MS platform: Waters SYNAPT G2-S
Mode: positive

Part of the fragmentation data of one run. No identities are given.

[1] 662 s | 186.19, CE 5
51.39 <10%>; 58.89 <12%>; 59.92 <16%>; 61.33 <11%>; 68.75 <10%>; 71.38 <9%>; 82.78 <12%>; 88.93 <10%>; 95.24 <17%>; 103.75 <13%>; 103.95 <21%>; 114.31 <10%>; 125.25 <22%>; 126.40 <11%>; 131.72 <10%>; 133.42 <18%>; 141.14 <14%>; 154.60 <15%>; 158.70 <18%>; 175.25 <11%>; 186.18 <13%>; 186.19 <100%>

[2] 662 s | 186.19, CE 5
52.22 <28%>; 109.02 <40%>; 115.44 <74%>; 116.11 <37%>; 126.39 <32%>; 144.98 <42%>; 169.43 <100%>

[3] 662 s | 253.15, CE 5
52.23 <97%>; 62.06 <78%>; 69.06 <67%>; 71.56 <62%>; 75.17 <88%>; 91.18 <51%>; 101.51 <53%>; 104.88 <58%>; 129.07 <71%>; 129.88 <76%>; 130.78 <71%>; 139.16 <91%>; 146.91 <73%>; 184.85 <64%>; 196.40 <58%>; 198.02 <78%>; 202.76 <71%>; 211.12 <53%>; 215.97 <78%>; 220.53 <56%>; 232.80 <84%>; 253.13 <100%>

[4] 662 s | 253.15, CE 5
121.30 <22%>; 123.87 <30%>; 140.92 <38%>; 153.02 <20%>; 159.37 <46%>; 164.99 <43%>; 204.09 <19%>; 211.10 <49%>; 222.49 <33%>; 235.15 <38%>; 235.17 <22%>; 235.36 <67%>; 253.15 <100%>; 253.22 <23%>; 253.26 <35%>

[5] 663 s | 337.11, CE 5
62.62 <4%>; 93.79 <3%>; 100.70 <3%>; 102.05 <4%>; 105.53 <2%>; 114.00 <2%>; 123.15 <3%>; 158.35 <2%>; 169.06 <3%>; 171.92 <2%>; 187.85 <2%>; 216.66 <2%>; 222.00 <2%>; 244.69 <3%>; 250.38 <3%>; 259.20 <3%>; 280.66 <4%>; 287.97 <3%>; 304.28 <2%>; 310.09 <3%>; 313.41 <2%>; 337.11 <100%>

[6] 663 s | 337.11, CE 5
121.37 <1%>; 138.68 <4%>; 147.18 <1%>; 259.29 <1%>; 281.09 <1%>; 286.43 <3%>; 337.11 <100%>; 337.23 <2%>; 337.24 <1%>

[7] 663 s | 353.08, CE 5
52.51 <43%>; 57.26 <64%>; 59.23 <48%>; 66.01 <66%>; 81.51 <100%>; 115.13 <48%>; 135.82 <40%>; 156.22 <60%>; 159.05 <53%>; 162.13 <40%>; 168.44 <41%>; 188.60 <76%>; 202.97 <40%>; 204.11 <38%>; 248.95 <64%>; 251.22 <79%>; 262.90 <52%>; 270.22 <41%>; 271.56 <48%>; 306.77 <97%>; 344.62 <45%>; 353.08 <84%>

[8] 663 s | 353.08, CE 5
74.87 <97%>; 101.25 <100%>; 130.11 <32%>; 144.29 <35%>; 144.37 <20%>; 157.00 <23%>; 171.10 <32%>; 221.75 <34%>; 233.74 <68%>; 270.24 <23%>; 276.71 <45%>; 286.49 <20%>; 312.32 <28%>; 313.80 <27%>; 343.03 <21%>; 353.08 <20%>; 353.09 <64%>; 353.26 <38%>

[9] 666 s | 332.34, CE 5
54.49 <26%>; 55.21 <20%>; 65.75 <25%>; 72.23 <34%>; 91.05 <22%>; 97.17 <20%>; 97.54 <25%>; 102.30 <20%>; 119.25 <30%>; 121.09 <19%>; 200.98 <37%>; 201.17 <34%>; 212.24 <28%>; 233.03 <20%>; 252.44 <52%>; 279.27 <51%>; 292.86 <21%>; 295.73 <22%>; 307.33 <39%>; 321.28 <20%>; 330.27 <20%>; 332.33 <100%>

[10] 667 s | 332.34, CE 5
52.68 <54%>; 90.19 <40%>; 159.05 <40%>; 170.55 <50%>; 188.12 <29%>; 197.11 <42%>; 211.54 <81%>; 212.24 <56%>; 270.73 <100%>; 329.81 <29%>; 330.41 <31%>; 332.33 <76%>; 332.34 <79%>; 332.42 <50%>

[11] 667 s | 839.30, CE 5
79.07 <22%>; 88.66 <22%>; 111.23 <24%>; 199.86 <30%>; 269.36 <23%>; 313.78 <29%>; 325.68 <23%>; 377.07 <40%>; 391.64 <27%>; 453.58 <44%>; 470.83 <22%>; 481.16 <22%>; 517.72 <31%>; 542.75 <43%>; 552.54 <32%>; 584.60 <24%>; 651.91 <22%>; 745.41 <37%>; 809.82 <24%>; 816.95 <50%>; 839.29 <24%>; 839.31 <100%>

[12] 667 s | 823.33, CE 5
154.94 <16%>; 174.62 <15%>; 183.64 <28%>; 235.42 <29%>; 236.82 <15%>; 283.82 <15%>; 374.78 <18%>; 431.80 <13%>; 447.77 <20%>; 451.27 <15%>; 472.38 <10%>; 511.24 <18%>; 515.86 <18%>; 525.00 <18%>; 607.17 <16%>; 607.29 <18%>; 611.90 <14%>; 660.08 <19%>; 714.80 <19%>; 778.20 <11%>; 784.26 <12%>; 823.32 <100%>

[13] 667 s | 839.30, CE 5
503.52 <7%>; 628.28 <7%>; 634.17 <4%>; 648.08 <4%>; 661.09 <6%>; 661.47 <4%>; 671.92 <12%>; 701.64 <4%>; 709.18 <7%>; 725.60 <4%>; 752.62 <8%>; 756.04 <4%>; 785.14 <4%>; 788.65 <4%>; 803.40 <6%>; 829.44 <4%>; 834.08 <7%>; 836.81 <14%>; 839.31 <100%>; 839.34 <10%>

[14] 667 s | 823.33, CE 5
77.06 <10%>; 240.39 <8%>; 316.35 <7%>; 329.35 <27%>; 348.06 <8%>; 370.71 <10%>; 405.72 <15%>; 436.28 <14%>; 489.74 <9%>; 518.79 <13%>; 601.56 <15%>; 645.79 <14%>; 647.69 <8%>; 677.47 <15%>; 684.93 <24%>; 689.09 <10%>; 719.20 <14%>; 721.20 <13%>; 788.79 <9%>; 791.60 <7%>; 823.33 <100%>; 823.38 <8%>

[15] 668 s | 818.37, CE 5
113.06 <43%>; 118.12 <43%>; 146.53 <46%>; 178.44 <51%>; 190.26 <100%>; 302.68 <55%>; 312.23 <41%>; 353.03 <42%>; 356.34 <91%>; 377.58 <42%>; 388.28 <46%>; 445.56 <67%>; 449.68 <64%>; 534.12 <43%>; 538.89 <46%>; 585.96 <45%>; 593.59 <50%>; 627.78 <68%>; 684.16 <49%>; 701.37 <66%>; 805.51 <50%>; 818.36 <84%>

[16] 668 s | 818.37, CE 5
52.64 <33%>; 83.24 <27%>; 207.31 <54%>; 223.31 <37%>; 251.37 <39%>; 356.40 <47%>; 432.77 <52%>; 435.20 <57%>; 533.99 <47%>; 541.75 <30%>; 597.52 <47%>; 607.77 <70%>; 615.80 <100%>; 643.81 <30%>; 648.61 <77%>; 694.86 <29%>; 715.53 <29%>; 716.65 <53%>; 722.81 <100%>; 759.03 <47%>; 818.36 <90%>; 818.38 <63%>

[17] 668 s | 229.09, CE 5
57.90 <52%>; 64.20 <98%>; 69.37 <24%>; 69.68 <39%>; 71.01 <21%>; 86.03 <30%>; 86.76 <50%>; 87.80 <23%>; 116.07 <23%>; 119.11 <23%>; 129.49 <59%>; 132.16 <30%>; 132.91 <23%>; 154.91 <89%>; 155.81 <71%>; 157.10 <64%>; 162.76 <30%>; 168.26 <25%>; 174.13 <29%>; 174.54 <30%>; 212.17 <26%>; 229.09 <100%>

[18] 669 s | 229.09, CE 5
77.43 <50%>; 105.03 <92%>; 119.08 <60%>; 170.19 <65%>; 192.78 <33%>; 194.96 <68%>; 211.94 <100%>; 213.11 <30%>; 229.09 <25%>; 229.11 <23%>

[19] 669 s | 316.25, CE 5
56.01 <17%>; 76.88 <21%>; 85.03 <100%>; 115.56 <41%>; 146.05 <29%>; 155.14 <16%>; 218.56 <17%>; 241.67 <51%>; 247.06 <17%>; 252.03 <26%>; 256.10 <27%>; 307.85 <19%>; 316.25 <70%>; 316.26 <67%>

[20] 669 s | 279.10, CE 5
64.56 <1%>; 133.10 <3%>; 147.35 <1%>; 172.04 <2%>; 173.06 <2%>; 201.05 <25%>; 202.05 <3%>; 202.06 <4%>; 221.54 <3%>; 222.23 <1%>; 241.11 <3%>; 253.40 <2%>; 279.10 <100%>; 279.18 <2%>

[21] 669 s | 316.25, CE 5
138.86 <9%>; 165.94 <9%>; 177.09 <20%>; 189.63 <14%>; 215.87 <13%>; 235.89 <20%>; 246.80 <11%>; 281.91 <12%>; 300.21 <11%>; 302.03 <13%>; 316.25 <100%>; 316.30 <16%>

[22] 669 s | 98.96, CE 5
51.06 <66%>; 71.61 <37%>; 78.03 <82%>; 78.53 <44%>; 81.28 <45%>; 90.91 <42%>; 92.00 <100%>; 95.96 <50%>; 98.98 <79%>

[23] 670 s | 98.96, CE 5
57.38 <100%>; 58.78 <34%>; 63.89 <28%>

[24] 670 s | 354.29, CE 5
54.26 <39%>; 60.79 <44%>; 63.00 <38%>; 103.32 <40%>; 124.18 <45%>; 126.40 <53%>; 150.81 <37%>; 151.89 <56%>; 154.70 <67%>; 159.59 <37%>; 164.41 <38%>; 208.80 <41%>; 255.17 <53%>; 268.27 <38%>; 279.00 <44%>; 287.59 <45%>; 289.04 <44%>; 322.85 <69%>; 326.22 <42%>; 332.31 <44%>; 351.71 <59%>; 354.29 <100%>

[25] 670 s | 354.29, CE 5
90.49 <33%>; 94.75 <35%>; 103.08 <100%>; 108.18 <37%>; 158.48 <48%>; 171.96 <22%>; 175.13 <58%>; 183.18 <28%>; 193.49 <39%>; 195.03 <29%>; 195.10 <20%>; 210.88 <24%>; 215.77 <18%>; 237.08 <23%>; 240.10 <27%>; 261.09 <64%>; 261.10 <21%>; 303.23 <41%>; 313.23 <44%>; 325.11 <18%>; 326.22 <20%>; 354.29 <60%>

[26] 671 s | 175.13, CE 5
50.75 <34%>; 52.01 <61%>; 54.27 <22%>; 59.25 <100%>; 61.56 <39%>; 68.36 <22%>; 79.28 <47%>; 95.72 <55%>; 96.96 <21%>; 101.88 <21%>; 121.12 <22%>; 127.69 <24%>; 132.35 <64%>; 133.79 <49%>; 133.93 <44%>; 137.04 <21%>; 137.96 <43%>; 152.32 <35%>; 157.33 <29%>; 159.22 <25%>; 160.54 <40%>; 161.86 <25%>

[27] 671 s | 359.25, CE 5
55.56 <24%>; 167.12 <18%>; 180.04 <17%>; 186.77 <20%>; 191.65 <27%>; 213.45 <42%>; 222.61 <46%>; 223.09 <23%>; 245.79 <18%>; 250.92 <27%>; 276.67 <19%>; 278.33 <26%>; 282.38 <38%>; 288.71 <16%>; 313.91 <22%>; 314.07 <36%>; 318.12 <21%>; 321.22 <48%>; 326.24 <49%>; 326.42 <41%>; 342.17 <30%>; 359.25 <100%>

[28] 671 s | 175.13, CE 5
78.17 <57%>; 109.53 <46%>; 121.60 <30%>; 134.07 <27%>; 137.05 <100%>; 138.05 <25%>

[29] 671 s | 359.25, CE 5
73.98 <69%>; 100.63 <57%>; 119.00 <24%>; 195.03 <34%>; 210.27 <34%>; 271.06 <28%>; 310.16 <24%>; 314.13 <69%>; 325.16 <52%>; 327.16 <34%>; 359.25 <100%>; 359.37 <71%>

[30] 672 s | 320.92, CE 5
52.99 <31%>; 57.78 <52%>; 66.19 <37%>; 67.17 <51%>; 81.63 <28%>; 98.98 <76%>; 101.18 <33%>; 110.36 <66%>; 144.27 <100%>; 164.98 <29%>; 176.20 <70%>; 186.54 <40%>; 188.16 <28%>; 209.37 <82%>; 209.43 <36%>; 210.26 <31%>; 213.24 <30%>; 217.95 <63%>; 222.75 <36%>; 248.86 <31%>; 249.01 <37%>; 321.21 <63%>

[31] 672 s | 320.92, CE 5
98.99 <100%>; 107.55 <36%>; 199.68 <21%>; 228.19 <31%>; 229.19 <24%>; 262.37 <51%>; 279.15 <36%>; 305.02 <31%>; 315.81 <27%>; 318.78 <36%>; 319.13 <21%>; 320.93 <24%>; 321.18 <20%>

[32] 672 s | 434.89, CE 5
79.23 <26%>; 84.72 <32%>; 98.99 <100%>; 99.57 <33%>; 108.15 <40%>; 137.64 <34%>; 138.15 <27%>; 166.14 <55%>; 175.13 <31%>; 188.91 <27%>; 199.30 <47%>; 210.96 <29%>; 241.03 <30%>; 275.74 <29%>; 294.25 <36%>; 320.16 <31%>; 329.08 <47%>; 362.78 <32%>; 382.41 <36%>; 425.72 <43%>; 434.89 <54%>; 435.21 <93%>

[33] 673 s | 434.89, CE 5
98.99 <16%>; 99.63 <21%>; 100.77 <28%>; 149.57 <15%>; 153.85 <24%>; 208.96 <20%>; 302.55 <24%>; 305.64 <16%>; 316.16 <16%>; 322.92 <50%>; 324.92 <15%>; 325.47 <15%>; 392.79 <19%>; 419.44 <18%>; 429.94 <31%>; 434.89 <95%>; 435.20 <67%>; 435.21 <100%>

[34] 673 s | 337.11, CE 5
51.37 <54%>; 52.11 <57%>; 64.69 <39%>; 101.95 <48%>; 103.10 <48%>; 107.79 <46%>; 148.08 <69%>; 170.46 <48%>; 170.68 <49%>; 226.36 <57%>; 245.86 <56%>; 268.50 <49%>; 269.85 <48%>; 279.09 <43%>; 286.23 <43%>; 291.48 <59%>; 296.08 <92%>; 296.12 <44%>; 306.86 <49%>; 306.95 <44%>; 322.28 <69%>; 337.11 <100%>

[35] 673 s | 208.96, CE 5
51.11 <44%>; 54.67 <40%>; 94.64 <44%>; 95.09 <30%>; 102.75 <28%>; 126.96 <39%>; 137.10 <40%>; 137.32 <40%>; 143.91 <28%>; 146.05 <32%>; 209.13 <32%>; 209.16 <100%>; 209.19 <84%>

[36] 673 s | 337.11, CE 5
114.18 <18%>; 123.60 <18%>; 180.31 <24%>; 217.33 <18%>; 225.96 <30%>; 257.35 <66%>; 286.37 <15%>; 319.68 <19%>; 337.08 <16%>; 337.11 <100%>; 337.24 <52%>

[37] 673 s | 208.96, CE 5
135.08 <41%>; 140.12 <57%>; 167.64 <100%>; 181.13 <82%>; 209.09 <75%>; 209.19 <70%>

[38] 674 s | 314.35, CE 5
66.24 <12%>; 86.04 <9%>; 87.57 <11%>; 89.92 <9%>; 94.85 <12%>; 120.08 <10%>; 126.44 <27%>; 137.24 <10%>; 151.55 <11%>; 151.75 <15%>; 159.78 <10%>; 206.93 <8%>; 216.60 <9%>; 217.82 <9%>; 226.93 <18%>; 229.12 <13%>; 251.31 <13%>; 254.88 <10%>; 270.32 <10%>; 270.65 <11%>; 291.79 <23%>; 314.35 <100%>

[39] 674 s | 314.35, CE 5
93.12 <13%>; 105.93 <11%>; 128.91 <11%>; 176.87 <13%>; 195.44 <4%>; 198.65 <7%>; 200.47 <9%>; 213.92 <4%>; 241.11 <7%>; 246.03 <6%>; 257.18 <6%>; 303.15 <4%>; 314.35 <100%>

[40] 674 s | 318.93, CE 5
55.76 <45%>; 61.84 <45%>; 67.05 <49%>; 80.75 <98%>; 87.41 <46%>; 90.26 <51%>; 91.80 <49%>; 118.08 <73%>; 133.58 <55%>; 139.37 <75%>; 147.65 <100%>; 151.57 <49%>; 167.26 <55%>; 181.86 <65%>; 182.88 <45%>; 189.86 <47%>; 194.45 <59%>; 218.87 <53%>; 280.19 <43%>; 286.75 <49%>; 310.79 <61%>; 316.26 <43%>

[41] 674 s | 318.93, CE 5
64.02 <57%>; 85.56 <41%>; 92.63 <38%>; 94.90 <49%>; 99.03 <49%>; 123.43 <46%>; 154.25 <81%>; 167.91 <57%>; 197.87 <73%>; 199.42 <49%>; 245.12 <100%>; 247.14 <46%>; 247.61 <41%>; 302.67 <70%>

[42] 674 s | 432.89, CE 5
62.07 <22%>; 98.98 <100%>; 146.44 <18%>; 184.85 <21%>; 208.96 <26%>; 210.95 <43%>; 224.89 <23%>; 229.84 <25%>; 242.43 <21%>; 256.94 <32%>; 286.75 <37%>; 298.40 <24%>; 320.93 <20%>; 322.92 <39%>; 323.92 <18%>; 351.21 <25%>; 385.45 <18%>; 394.91 <19%>; 425.42 <45%>; 432.88 <31%>; 432.88 <44%>; 432.90 <22%>

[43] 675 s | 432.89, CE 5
59.77 <13%>; 88.11 <22%>; 92.54 <22%>; 98.98 <100%>; 132.85 <30%>; 152.85 <17%>; 172.15 <23%>; 210.95 <35%>; 234.34 <19%>; 270.39 <13%>; 272.48 <15%>; 282.91 <17%>; 320.92 <37%>; 322.92 <24%>; 322.93 <17%>; 326.87 <16%>; 350.83 <21%>; 360.85 <17%>; 381.52 <14%>; 385.10 <14%>; 388.28 <12%>; 432.90 <25%>

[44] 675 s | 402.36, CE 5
64.02 <15%>; 72.96 <15%>; 109.92 <21%>; 111.67 <20%>; 130.81 <17%>; 131.47 <16%>; 140.94 <18%>; 147.13 <16%>; 160.07 <25%>; 223.23 <17%>; 250.35 <16%>; 255.18 <17%>; 263.04 <24%>; 283.27 <100%>; 287.94 <17%>; 303.90 <16%>; 316.34 <25%>; 322.48 <22%>; 322.97 <21%>; 386.48 <22%>; 393.47 <17%>; 402.36 <80%>

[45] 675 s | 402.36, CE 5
127.47 <15%>; 143.57 <17%>; 176.68 <28%>; 206.99 <13%>; 241.00 <20%>; 264.30 <13%>; 283.27 <100%>; 302.56 <18%>; 307.64 <10%>; 337.93 <17%>; 362.29 <14%>; 369.19 <21%>; 383.65 <11%>; 385.21 <15%>; 402.37 <85%>

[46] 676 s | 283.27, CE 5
53.91 <51%>; 58.59 <30%>; 74.32 <21%>; 84.37 <34%>; 98.94 <63%>; 109.38 <24%>; 116.36 <21%>; 129.06 <22%>; 158.90 <41%>; 171.11 <30%>; 173.86 <21%>; 177.35 <35%>; 178.83 <35%>; 190.13 <20%>; 200.16 <30%>; 230.78 <52%>; 245.89 <53%>; 263.09 <23%>; 274.80 <37%>; 280.66 <37%>; 283.20 <60%>; 283.27 <100%>

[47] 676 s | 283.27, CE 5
75.47 <22%>; 143.07 <59%>; 163.06 <14%>; 213.04 <15%>; 215.89 <23%>; 241.08 <53%>; 241.89 <29%>; 245.34 <13%>; 283.26 <25%>; 283.27 <100%>

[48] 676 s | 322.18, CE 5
57.57 <45%>; 65.27 <100%>; 76.10 <44%>; 83.08 <60%>; 242.90 <35%>; 278.16 <51%>; 289.90 <60%>; 322.19 <35%>; 322.21 <37%>; 322.25 <40%>; 322.50 <42%>

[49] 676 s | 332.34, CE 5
52.93 <3%>; 75.17 <3%>; 76.79 <8%>; 86.11 <3%>; 114.50 <4%>; 122.40 <3%>; 130.42 <4%>; 134.78 <7%>; 155.79 <4%>; 169.74 <4%>; 197.17 <4%>; 197.89 <4%>; 198.01 <4%>; 238.58 <4%>; 239.87 <3%>; 240.28 <3%>; 241.27 <4%>; 249.42 <4%>; 267.44 <6%>; 282.21 <4%>; 332.31 <4%>; 332.34 <100%>

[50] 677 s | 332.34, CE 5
68.49 <6%>; 69.69 <5%>; 103.59 <3%>; 104.15 <7%>; 141.93 <4%>; 144.74 <3%>; 166.92 <4%>; 184.29 <3%>; 189.84 <12%>; 193.02 <6%>; 206.35 <8%>; 226.17 <3%>; 233.05 <5%>; 234.83 <6%>; 240.27 <4%>; 240.28 <15%>; 299.91 <5%>; 305.19 <4%>; 312.63 <3%>; 315.21 <6%>; 319.82 <4%>; 332.34 <100%>

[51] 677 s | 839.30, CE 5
56.33 <23%>; 65.36 <23%>; 74.28 <35%>; 105.93 <23%>; 124.54 <19%>; 125.30 <22%>; 128.88 <39%>; 176.42 <25%>; 219.06 <21%>; 268.00 <25%>; 342.66 <19%>; 381.64 <19%>; 392.13 <19%>; 435.50 <20%>; 480.03 <35%>; 531.05 <42%>; 636.05 <21%>; 646.99 <41%>; 768.76 <21%>; 783.42 <19%>; 798.26 <19%>; 839.30 <100%>

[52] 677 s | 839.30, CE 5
152.49 <12%>; 176.10 <19%>; 237.57 <20%>; 262.03 <15%>; 262.62 <18%>; 270.71 <29%>; 309.12 <11%>; 355.68 <13%>; 392.37 <10%>; 447.64 <12%>; 460.14 <14%>; 499.13 <19%>; 679.64 <14%>; 703.75 <24%>; 727.26 <14%>; 752.91 <13%>; 765.99 <12%>; 790.07 <15%>; 795.01 <19%>; 830.43 <19%>; 839.28 <13%>; 839.31 <100%>

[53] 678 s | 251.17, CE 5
61.11 <32%>; 74.39 <88%>; 79.08 <30%>; 91.13 <43%>; 99.43 <59%>; 101.94 <62%>; 112.35 <41%>; 127.76 <31%>; 133.10 <73%>; 142.61 <34%>; 150.66 <40%>; 154.73 <100%>; 174.55 <36%>; 187.42 <46%>; 189.09 <43%>; 196.72 <33%>; 204.88 <42%>; 208.98 <35%>; 239.10 <42%>; 251.16 <98%>; 251.20 <64%>; 251.25 <28%>

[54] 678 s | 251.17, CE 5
68.64 <71%>; 93.31 <33%>; 95.08 <45%>; 99.04 <55%>; 106.25 <41%>; 140.98 <41%>; 141.05 <29%>; 149.10 <31%>; 192.92 <98%>; 195.03 <33%>; 197.56 <61%>; 201.57 <39%>; 209.08 <84%>; 214.35 <80%>; 240.88 <35%>; 241.93 <100%>; 251.17 <71%>

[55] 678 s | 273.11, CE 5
50.76 <29%>; 68.14 <29%>; 86.18 <32%>; 100.59 <29%>; 103.09 <35%>; 104.13 <32%>; 114.74 <42%>; 129.04 <44%>; 138.34 <50%>; 142.07 <30%>; 162.18 <25%>; 165.00 <51%>; 165.42 <48%>; 173.13 <32%>; 200.29 <29%>; 211.72 <72%>; 218.28 <26%>; 240.62 <25%>; 252.00 <27%>; 258.04 <42%>; 273.10 <58%>; 273.11 <100%>

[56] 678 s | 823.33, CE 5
50.35 <26%>; 239.07 <22%>; 248.21 <35%>; 251.16 <31%>; 346.97 <32%>; 348.48 <47%>; 393.23 <25%>; 435.31 <25%>; 479.28 <36%>; 545.32 <36%>; 554.93 <32%>; 578.70 <100%>; 663.27 <65%>; 678.41 <29%>; 695.42 <35%>; 747.63 <26%>; 755.19 <25%>; 772.06 <43%>; 794.94 <43%>; 803.02 <33%>; 823.32 <72%>; 823.34 <74%>

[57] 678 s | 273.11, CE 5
68.03 <16%>; 103.02 <62%>; 113.20 <15%>; 157.05 <35%>; 187.87 <30%>; 233.13 <37%>; 247.17 <20%>; 271.23 <100%>; 273.10 <15%>; 273.11 <87%>; 273.18 <20%>

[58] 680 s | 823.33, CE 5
197.32 <100%>; 241.14 <25%>; 486.74 <28%>

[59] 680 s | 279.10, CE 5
90.46 <3%>; 95.09 <5%>; 98.05 <5%>; 109.30 <6%>; 133.97 <3%>; 155.74 <3%>; 190.77 <4%>; 199.50 <8%>; 201.05 <19%>; 202.05 <4%>; 206.81 <3%>; 220.78 <4%>; 225.58 <6%>; 226.28 <5%>; 234.65 <7%>; 239.89 <3%>; 241.07 <9%>; 261.98 <7%>; 273.00 <4%>; 279.10 <100%>; 279.23 <3%>; 279.32 <5%>

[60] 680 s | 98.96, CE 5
77.14 <100%>

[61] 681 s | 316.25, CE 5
112.99 <24%>; 173.10 <28%>; 191.85 <23%>; 217.04 <28%>; 235.86 <25%>; 257.23 <19%>; 266.26 <37%>; 271.11 <28%>; 316.25 <100%>; 316.32 <21%>

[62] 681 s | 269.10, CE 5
150.99 <17%>; 156.29 <17%>; 167.11 <17%>; 181.05 <22%>; 184.93 <43%>; 187.05 <23%>; 199.62 <19%>; 201.89 <27%>; 203.15 <17%>; 215.04 <36%>; 241.07 <30%>; 241.08 <61%>; 269.10 <100%>; 269.11 <31%>; 269.19 <28%>; 269.22 <18%>

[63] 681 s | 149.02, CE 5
149.02 <100%>; 149.03 <39%>; 149.06 <86%>; 149.08 <32%>
